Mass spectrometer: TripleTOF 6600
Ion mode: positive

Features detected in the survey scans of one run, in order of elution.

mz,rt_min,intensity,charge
158.152,11.24,3.8e3,1
265.102,11.24,1.2e3,1
228.194,11.64,4.0e3,1
250.175,11.64,3.4e3,1
102.012,11.69,2.2e3,-
225.194,11.72,2.0e3,1
271.186,11.75,1.0e3,1
500.835,11.97,1.1e3,-
245.076,11.98,4.4e3,1
269.956,12.00,4.3e3,-
271.954,12.00,4.0e3,-
486.819,12.11,3.8e3,1
490.813,12.11,2.6e3,1
449.787,12.11,1.9e3,1
445.793,12.11,1.2e3,-
545.375,12.11,1.1e3,1
467.797,12.11,1.0e3,-
569.411,12.19,2.2e3,1
285.210,12.19,1.3e3,2
482.824,12.22,2.2e3,1
214.915,12.61,1.2e3,-
190.938,12.62,1.1e3,-
161.094,12.83,1.0e3,-
212.236,12.84,4.1e3,1
252.228,12.84,3.9e3,1
277.178,12.84,2.0e3,1
203.104,12.84,1.7e3,1
229.535,12.84,1.7e3,-
343.293,12.85,4.8e3,1
158.001,12.85,2.9e3,-
365.275,12.85,1.3e3,1
240.231,12.85,1.0e3,-
414.212,13.19,7.1e3,1
393.284,13.19,5.6e3,1
773.489,13.19,4.8e3,1
207.606,13.19,4.7e3,2
460.208,13.19,1.7e3,1
216.611,13.19,1.5e3,-
342.371,13.50,1.3e3,1
342.370,13.68,1.4e3,1
